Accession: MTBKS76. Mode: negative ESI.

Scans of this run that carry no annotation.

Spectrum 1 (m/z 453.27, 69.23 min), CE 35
407.20 : 1.000 / 408.20 : 0.156 / 434.84 : 0.064 /
255.30 : 0.022

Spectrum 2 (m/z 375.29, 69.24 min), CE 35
330.76 : 1.000 / 328.86 : 0.256 / 329.72 : 0.204 /
331.90 : 0.161 / 356.11 : 0.135 / 358.13 : 0.092 /
327.92 : 0.064 / 359.04 : 0.049 / 357.16 : 0.048 /
332.96 : 0.043 / 305.98 : 0.041 / 307.02 : 0.030 /
318.08 : 0.025 / 375.03 : 0.024 / 355.01 : 0.024 /
316.95 : 0.021 / 281.02 : 0.020

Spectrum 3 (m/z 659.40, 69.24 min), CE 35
599.30 : 1.000 / 600.29 : 0.350 / 613.10 : 0.051 /
641.34 : 0.048 / 639.24 : 0.046 / 590.76 : 0.044 /
589.87 : 0.038 / 640.30 : 0.036 / 591.79 : 0.032 /
642.28 : 0.028 / 403.00 : 0.023

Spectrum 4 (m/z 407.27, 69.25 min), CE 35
389.20 : 1.000 / 390.23 : 0.427

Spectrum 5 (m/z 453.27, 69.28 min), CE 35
407.23 : 1.000 / 408.19 : 0.144 / 434.86 : 0.073 /
255.24 : 0.021

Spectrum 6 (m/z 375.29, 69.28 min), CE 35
330.75 : 1.000 / 329.63 : 0.321 / 328.74 : 0.216 /
356.03 : 0.152 / 331.84 : 0.098 / 359.12 : 0.093 /
290.98 : 0.069 / 311.30 : 0.060 / 357.97 : 0.052 /
312.30 : 0.045 / 306.06 : 0.042 / 335.34 : 0.036 /
276.81 : 0.035 / 355.05 : 0.035 / 308.16 : 0.034 /
248.48 : 0.033 / 284.62 : 0.029 / 357.34 : 0.026 /
286.50 : 0.025 / 319.08 : 0.024 / 316.85 : 0.023 /
205.25 : 0.022

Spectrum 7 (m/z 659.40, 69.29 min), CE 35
599.26 : 1.000 / 600.38 : 0.343 / 589.85 : 0.062 /
641.20 : 0.043 / 590.86 : 0.042 / 613.96 : 0.040 /
640.14 : 0.034 / 612.96 : 0.033 / 639.11 : 0.033 /
591.92 : 0.024 / 611.87 : 0.023 / 642.30 : 0.022

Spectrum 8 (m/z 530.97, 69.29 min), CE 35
463.03 : 1.000 / 330.95 : 0.983 / 280.89 : 0.920 /
530.95 : 0.513 / 380.86 : 0.339 / 465.17 : 0.315 /
460.82 : 0.263 / 269.05 : 0.232 / 464.18 : 0.227 /
218.93 : 0.133 / 467.22 : 0.118 / 168.97 : 0.117 /
461.95 : 0.107 / 482.82 : 0.103 / 485.07 : 0.088 /
483.92 : 0.084 / 466.18 : 0.083 / 331.79 : 0.078 /
281.78 : 0.060 / 511.19 : 0.058 / 230.76 : 0.058 /
529.07 : 0.049

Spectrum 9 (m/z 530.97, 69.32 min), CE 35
280.96 : 1.000 / 330.98 : 0.735 / 463.05 : 0.726 /
530.88 : 0.568 / 380.85 : 0.376 / 268.92 : 0.279 /
464.15 : 0.243 / 218.94 : 0.173 / 168.92 : 0.170 /
465.23 : 0.160 / 460.79 : 0.157 / 466.24 : 0.103 /
461.87 : 0.057 / 483.22 : 0.053 / 331.87 : 0.050 /
230.94 : 0.049 / 486.64 : 0.029 / 467.33 : 0.024 /
485.11 : 0.024 / 508.99 : 0.024 / 281.90 : 0.023

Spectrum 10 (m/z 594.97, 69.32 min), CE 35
530.92 : 1.000 / 531.93 : 0.066

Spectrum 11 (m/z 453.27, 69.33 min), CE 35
407.23 : 1.000 / 408.23 : 0.137 / 434.97 : 0.075

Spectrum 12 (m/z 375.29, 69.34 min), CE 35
330.66 : 1.000 / 328.61 : 0.194 / 356.42 : 0.189 /
329.26 : 0.137 / 331.94 : 0.135 / 357.34 : 0.118 /
306.79 : 0.098 / 355.71 : 0.089 / 375.19 : 0.078 /
357.99 : 0.061 / 332.90 : 0.057 / 331.28 : 0.053 /
311.18 : 0.036 / 238.72 : 0.032 / 373.42 : 0.032 /
318.83 : 0.024 / 359.38 : 0.024 / 304.92 : 0.024 /
345.43 : 0.023 / 249.14 : 0.022 / 244.88 : 0.022 /
233.02 : 0.020

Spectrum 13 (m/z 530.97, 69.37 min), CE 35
281.04 : 1.000 / 331.06 : 0.937 / 530.94 : 0.832 /
381.02 : 0.414 / 462.77 : 0.301 / 463.37 : 0.281 /
268.99 : 0.260 / 465.31 : 0.259 / 168.98 : 0.198 /
219.01 : 0.166 / 460.73 : 0.107 / 464.34 : 0.104 /
282.01 : 0.083 / 332.08 : 0.075 / 482.68 : 0.055 /
466.41 : 0.054 / 512.80 : 0.054 / 231.05 : 0.045 /
461.74 : 0.044 / 483.96 : 0.035 / 529.15 : 0.031 /
485.21 : 0.029

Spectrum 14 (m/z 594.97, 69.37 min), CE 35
530.88 : 1.000 / 531.96 : 0.050

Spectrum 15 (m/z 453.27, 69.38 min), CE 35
407.20 : 1.000 / 408.22 : 0.153 / 434.94 : 0.071

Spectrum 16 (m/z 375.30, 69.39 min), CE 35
330.77 : 1.000 / 329.90 : 0.254 / 328.69 : 0.252 /
331.90 : 0.160 / 356.18 : 0.156 / 306.86 : 0.109 /
357.10 : 0.090 / 359.14 : 0.089 / 306.03 : 0.076 /
286.53 : 0.058 / 311.53 : 0.051 / 276.54 : 0.039 /
315.34 : 0.034 / 282.87 : 0.033 / 275.02 : 0.032 /
332.70 : 0.028 / 280.81 : 0.026 / 233.04 : 0.026 /
289.15 : 0.023 / 355.07 : 0.022 / 146.81 : 0.021

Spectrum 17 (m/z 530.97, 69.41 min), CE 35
280.98 : 1.000 / 330.91 : 0.928 / 462.99 : 0.804 /
530.93 : 0.524 / 268.94 : 0.339 / 380.97 : 0.339 /
460.77 : 0.270 / 464.13 : 0.219 / 465.33 : 0.169 /
169.01 : 0.157 / 218.97 : 0.119 / 231.03 : 0.104 /
466.37 : 0.098 / 461.87 : 0.088 / 467.17 : 0.082 /
332.01 : 0.073 / 512.80 : 0.064 / 485.15 : 0.059 /
528.97 : 0.045 / 442.86 : 0.045 / 382.14 : 0.040 /
282.06 : 0.037

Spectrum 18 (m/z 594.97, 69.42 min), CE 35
530.88 : 1.000 / 531.99 : 0.062

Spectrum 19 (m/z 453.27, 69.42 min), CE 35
407.23 : 1.000 / 408.27 : 0.133 / 434.91 : 0.067

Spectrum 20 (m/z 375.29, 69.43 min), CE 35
330.78 : 1.000 / 329.68 : 0.322 / 328.68 : 0.191 /
331.99 : 0.130 / 307.05 : 0.083 / 356.11 : 0.065 /
358.30 : 0.062 / 357.21 : 0.040 / 305.61 : 0.038 /
239.62 : 0.037 / 354.98 : 0.036 / 317.08 : 0.034 /
332.81 : 0.030 / 359.17 : 0.027 / 302.69 : 0.025

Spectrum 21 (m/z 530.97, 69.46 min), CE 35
280.98 : 1.000 / 330.94 : 0.731 / 463.30 : 0.552 /
530.81 : 0.430 / 380.84 : 0.385 / 462.63 : 0.354 /
460.72 : 0.292 / 269.00 : 0.231 / 465.25 : 0.205 /
168.88 : 0.204 / 218.96 : 0.151 / 464.25 : 0.130 /
482.74 : 0.096 / 485.20 : 0.085 / 282.02 : 0.072 /
484.00 : 0.068 / 529.09 : 0.065 / 467.24 : 0.063 /
331.93 : 0.062 / 466.19 : 0.060 / 230.85 : 0.038 /
511.22 : 0.037

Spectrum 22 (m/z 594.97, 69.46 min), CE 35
530.86 : 1.000 / 531.87 : 0.084 / 577.29 : 0.027 /
549.20 : 0.021

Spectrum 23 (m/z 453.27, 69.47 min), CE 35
407.21 : 1.000 / 408.19 : 0.154 / 434.95 : 0.075

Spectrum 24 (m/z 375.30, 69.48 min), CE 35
330.87 : 1.000 / 328.77 : 0.320 / 329.99 : 0.283 /
331.85 : 0.218 / 306.86 : 0.194 / 332.83 : 0.155 /
356.09 : 0.135 / 357.97 : 0.125 / 357.02 : 0.115 /
359.07 : 0.083 / 306.03 : 0.072 / 347.04 : 0.066 /
291.12 : 0.040 / 337.97 : 0.038 / 287.62 : 0.034 /
259.00 : 0.034 / 279.18 : 0.033 / 302.24 : 0.032 /
316.73 : 0.027 / 270.78 : 0.024 / 355.09 : 0.023 /
308.73 : 0.021

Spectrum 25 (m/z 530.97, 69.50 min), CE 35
462.86 : 1.000 / 280.95 : 0.966 / 330.95 : 0.928 /
530.93 : 0.657 / 463.48 : 0.471 / 464.22 : 0.390 /
465.25 : 0.356 / 460.88 : 0.314 / 380.89 : 0.310 /
268.91 : 0.197 / 218.93 : 0.188 / 168.92 : 0.182 /
482.90 : 0.162 / 466.41 : 0.152 / 461.95 : 0.127 /
484.95 : 0.119 / 467.25 : 0.106 / 483.72 : 0.093 /
470.92 : 0.060 / 231.00 : 0.054 / 486.79 : 0.052 /
281.88 : 0.045

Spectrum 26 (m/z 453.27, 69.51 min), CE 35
407.20 : 1.000 / 408.17 : 0.151 / 434.89 : 0.068

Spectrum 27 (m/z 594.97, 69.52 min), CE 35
530.83 : 1.000 / 531.87 : 0.080 / 577.27 : 0.043 /
548.97 : 0.033

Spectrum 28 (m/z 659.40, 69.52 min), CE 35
599.28 : 1.000 / 600.29 : 0.370 / 639.22 : 0.058 /
641.18 : 0.044 / 589.77 : 0.039 / 613.03 : 0.036 /
640.27 : 0.027 / 591.88 : 0.026 / 590.85 : 0.025 /
613.71 : 0.022 / 611.81 : 0.020

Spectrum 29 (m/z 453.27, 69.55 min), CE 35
407.19 : 1.000 / 408.17 : 0.222 / 434.88 : 0.078

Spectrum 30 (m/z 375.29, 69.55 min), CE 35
330.72 : 1.000 / 329.86 : 0.250 / 328.71 : 0.229 /
331.79 : 0.217 / 356.12 : 0.162 / 358.95 : 0.070 /
332.80 : 0.063 / 357.27 : 0.063 / 342.66 : 0.047 /
311.12 : 0.040 / 238.55 : 0.038 / 286.66 : 0.033 /
310.08 : 0.031 / 277.22 : 0.031 / 305.92 : 0.030 /
218.90 : 0.026 / 282.05 : 0.025 / 199.42 : 0.024 /
357.89 : 0.022 / 303.98 : 0.022 / 306.93 : 0.022 /
375.19 : 0.022
